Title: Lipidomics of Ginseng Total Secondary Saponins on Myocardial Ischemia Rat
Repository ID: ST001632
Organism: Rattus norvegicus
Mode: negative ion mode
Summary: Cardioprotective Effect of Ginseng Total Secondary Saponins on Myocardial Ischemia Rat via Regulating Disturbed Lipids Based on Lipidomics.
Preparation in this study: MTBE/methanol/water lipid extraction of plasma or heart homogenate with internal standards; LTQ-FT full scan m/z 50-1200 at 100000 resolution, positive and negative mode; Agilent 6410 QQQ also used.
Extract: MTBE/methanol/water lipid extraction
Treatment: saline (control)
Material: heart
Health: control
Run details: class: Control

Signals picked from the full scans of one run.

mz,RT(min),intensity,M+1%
740.492,13.60,3.2e4,39
914.684,13.63,1.8e4,51
885.705,13.65,3.1e4,53
859.689,13.67,1.7e6,52
927.677,13.67,2.3e5,51
429.845,13.67,4.9e4,68
995.666,13.67,4.4e4,53
723.502,13.67,3.5e4,42
849.661,13.67,2.2e4,57
876.680,13.67,2.1e4,55
943.651,13.67,1.9e4,46
872.638,13.67,1.7e4,57
429.850,13.67,1.4e4,48
799.669,13.67,1.3e4,46
646.614,13.69,1.7e4,-
850.632,13.69,1.6e4,62
666.603,13.70,3.4e5,41
705.614,13.70,3.7e4,48
734.591,13.70,2.1e4,47
620.599,13.70,2.1e4,35
656.575,13.70,1.4e4,42
731.630,13.72,3.7e4,49
683.594,13.72,2.6e4,33
800.617,13.72,1.7e4,46
692.619,13.74,5.4e5,45
1025.254,13.74,4.8e4,93
709.609,13.74,2.7e4,40
682.590,13.74,2.3e4,-
760.607,13.74,2.2e4,44
873.707,13.85,1.2e5,50
941.694,13.85,2.6e4,53
680.619,13.88,3.6e5,43
713.473,13.88,5.5e4,39
706.635,13.88,4.4e4,48
748.607,13.88,3.3e4,40
697.610,13.88,3.0e4,49
719.631,13.88,2.9e4,47
670.591,13.88,2.6e4,45
710.630,13.88,1.4e4,59
826.559,13.90,4.3e4,-
634.615,13.90,1.5e4,42
827.563,13.96,1.9e4,-
836.587,13.98,2.7e4,51
1009.750,13.99,3.0e4,62
955.711,14.07,1.4e4,52
694.635,14.09,5.0e5,44
887.723,14.09,3.5e4,67
684.606,14.09,3.3e4,48
762.623,14.09,3.0e4,51
711.625,14.09,2.3e4,43
720.651,14.09,1.9e4,42
793.615,14.09,1.8e4,66
648.631,14.09,1.6e4,51
828.649,14.10,2.4e4,53
1099.275,14.19,3.0e4,102
708.651,14.27,3.6e4,42
827.562,14.80,2.2e4,11
715.470,14.80,1.3e4,44
828.553,14.80,1.3e4,56
740.492,14.81,3.6e4,31
853.576,14.81,3.0e4,34
723.476,14.99,2.6e4,85
853.575,15.21,2.6e4,42
827.560,15.21,1.6e4,-
853.576,15.59,2.9e4,41
826.557,15.61,4.7e4,-
713.472,15.61,4.6e4,37
741.495,15.61,1.4e4,-
740.491,15.67,3.5e4,-
827.561,15.69,2.1e4,21
828.553,15.69,1.3e4,49
714.477,16.12,1.6e4,-
827.561,16.14,1.8e4,17
715.470,16.14,1.4e4,44
853.577,16.23,2.6e4,-
740.492,16.25,3.1e4,34
826.558,16.29,3.7e4,-
713.473,16.30,4.0e4,-
